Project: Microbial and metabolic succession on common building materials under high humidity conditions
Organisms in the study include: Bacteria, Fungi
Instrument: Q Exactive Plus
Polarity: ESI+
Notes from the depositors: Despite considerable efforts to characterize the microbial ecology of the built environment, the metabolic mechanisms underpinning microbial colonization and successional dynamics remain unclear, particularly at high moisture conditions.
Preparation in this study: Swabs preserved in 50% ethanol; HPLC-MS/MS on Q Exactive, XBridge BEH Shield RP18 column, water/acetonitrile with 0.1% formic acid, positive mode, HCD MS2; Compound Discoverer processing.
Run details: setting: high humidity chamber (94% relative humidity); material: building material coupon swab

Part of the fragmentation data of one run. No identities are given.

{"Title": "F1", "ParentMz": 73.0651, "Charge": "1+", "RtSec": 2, "x": [50.6369,55.0549,60.3812,64.4194,73.0653], "abundance": [21,44,15,18,100]}

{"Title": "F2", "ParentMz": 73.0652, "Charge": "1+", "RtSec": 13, "x": [53.0392,55.0549,56.0501,58.7994,67.5723,73.0652], "abundance": [6,83,16,5,6,100]}

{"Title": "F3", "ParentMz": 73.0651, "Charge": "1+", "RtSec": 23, "x": [50.6366,55.0549,56.0501,56.9654,60.0608,73.0653], "abundance": [6,71,10,6,5,100]}

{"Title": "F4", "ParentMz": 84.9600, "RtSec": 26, "x": [56.9654,67.0171,67.0547,84.9600], "abundance": [100,17,19,51]}

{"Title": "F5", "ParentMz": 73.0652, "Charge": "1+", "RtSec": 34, "x": [55.0550,56.0501,58.4499,59.5479,68.6201,73.0653], "abundance": [83,9,5,5,6,100]}

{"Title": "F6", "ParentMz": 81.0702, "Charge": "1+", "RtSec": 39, "x": [53.0392,65.9198,79.0547,81.0703], "abundance": [5,5,81,100]}

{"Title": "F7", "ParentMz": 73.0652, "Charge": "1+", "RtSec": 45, "x": [52.0450,52.5681,55.0550,56.0502,56.5642,62.4818,70.2238,73.0653], "abundance": [5,4,74,11,5,5,6,100]}

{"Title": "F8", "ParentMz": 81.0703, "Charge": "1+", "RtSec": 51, "x": [79.0547,81.0703], "abundance": [81,100]}

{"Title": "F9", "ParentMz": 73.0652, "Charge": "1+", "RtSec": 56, "x": [50.6364,52.0216,55.0550,56.0501,57.9283,60.2616,60.9418,62.6878,73.0654], "abundance": [7,6,82,16,7,7,8,8,100]}

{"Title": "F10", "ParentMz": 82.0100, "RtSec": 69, "x": [58.9985,62.0245,71.0296,80.0348], "abundance": [9,5,100,26]}

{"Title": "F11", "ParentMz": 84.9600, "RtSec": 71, "x": [56.9655,84.9601], "abundance": [100,50]}

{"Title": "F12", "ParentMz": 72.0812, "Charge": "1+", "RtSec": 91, "x": [53.0392,55.0550,56.0501,57.0580,72.0813], "abundance": [4,65,10,30,100]}

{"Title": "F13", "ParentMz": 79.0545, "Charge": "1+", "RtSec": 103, "x": [52.8862,56.9653,60.2620,63.9984,68.5415,74.6078,77.0391,79.0546], "abundance": [8,16,8,10,9,9,19,100]}

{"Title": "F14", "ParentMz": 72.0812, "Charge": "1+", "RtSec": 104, "x": [53.0392,54.7491,55.0550,56.0501,57.0580,72.0813], "abundance": [3,2,67,9,34,100]}

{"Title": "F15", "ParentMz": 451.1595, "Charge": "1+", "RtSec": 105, "x": [86.0968,104.1071,136.0614,184.0633,185.0666,268.1034,272.1095], "abundance": [4,15,34,100,4,12,7]}

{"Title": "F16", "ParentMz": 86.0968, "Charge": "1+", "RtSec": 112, "x": [69.0340,69.0704,71.0733,86.0967], "abundance": [5,28,20,100]}

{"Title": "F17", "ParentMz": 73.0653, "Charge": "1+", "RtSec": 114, "x": [55.0550,56.0502,56.0582,64.2816,64.4141,70.4251,73.0653], "abundance": [73,47,17,8,7,8,100]}

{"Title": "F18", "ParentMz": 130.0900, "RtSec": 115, "x": [84.0448,84.0812,85.0845,130.0860], "abundance": [22,100,4,49]}

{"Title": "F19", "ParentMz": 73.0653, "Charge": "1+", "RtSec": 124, "x": [51.4929,55.0550,56.0502,56.2484,65.5009,73.0653], "abundance": [6,96,28,5,6,100]}

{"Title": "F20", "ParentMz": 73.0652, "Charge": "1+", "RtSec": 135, "x": [53.0392,55.0549,56.0501,59.5817,73.0653], "abundance": [7,100,14,6,88]}

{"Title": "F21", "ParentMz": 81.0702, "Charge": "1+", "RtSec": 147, "x": [53.0392,79.0547,81.0703], "abundance": [4,52,100]}

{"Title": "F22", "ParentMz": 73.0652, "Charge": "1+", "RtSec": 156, "x": [53.0393,53.6811,55.0549,56.0501,56.9655,70.9701,73.0652], "abundance": [7,5,94,19,5,4,100]}

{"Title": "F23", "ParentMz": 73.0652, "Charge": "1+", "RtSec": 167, "x": [53.0392,53.4134,55.0550,56.0502,73.0653], "abundance": [7,5,79,23,100]}

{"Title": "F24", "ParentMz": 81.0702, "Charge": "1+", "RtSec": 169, "x": [53.0392,79.0546,81.0703], "abundance": [6,65,100]}

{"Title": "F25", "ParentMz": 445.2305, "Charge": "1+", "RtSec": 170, "x": [69.0704,70.0656,73.0474,86.0968,91.0577,98.9847,127.0155,148.8069,149.0450,167.0553,201.0524,216.2316,217.1703,243.0208,245.0159,245.1640,245.1843,256.9859,307.1941,359.0277,404.0469], "abundance": [4,4,26,100,18,28,24,4,23,5,6,3,4,6,20,7,28,4,4,20,4]}

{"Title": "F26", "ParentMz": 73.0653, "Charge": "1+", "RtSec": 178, "x": [53.0393,55.0549,56.0502,58.0419,71.1525,73.0653], "abundance": [5,98,25,4,4,100]}

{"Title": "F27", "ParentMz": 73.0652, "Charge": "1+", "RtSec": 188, "x": [51.4936,52.6913,55.0549,56.0502,57.3062,61.9488,62.4972,73.0654], "abundance": [6,5,93,17,6,5,6,100]}

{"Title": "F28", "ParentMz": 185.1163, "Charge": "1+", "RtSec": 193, "x": [67.0547,69.0451,69.0704,75.0264,79.0549,81.0703,83.0859,84.9601,93.0702,95.0493,95.0858,97.0651,99.9694,107.0858,109.0650,109.1014,111.0443,111.0805,117.9800,121.0649,121.1011,123.0804,123.1169,125.0597,125.0963,131.0853,133.1010,139.0752,139.1113,143.0632,149.0596,149.0957,149.1325,167.0702,167.1073,185.1158], "abundance": [28,14,35,21,40,45,33,47,100,22,69,38,24,96,50,40,22,35,46,43,96,38,27,37,37,24,26,53,42,49,27,50,31,32,82,56]}

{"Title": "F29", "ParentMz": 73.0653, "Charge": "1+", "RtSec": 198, "x": [54.1600,55.0550,55.5589,56.0502,57.0341,63.9237,66.8662,67.1317,73.0653], "abundance": [6,78,5,16,7,5,6,6,100]}

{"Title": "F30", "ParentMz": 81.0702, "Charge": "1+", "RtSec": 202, "x": [53.0394,65.0394,77.0397,79.0547,81.0703], "abundance": [7,3,3,77,100]}
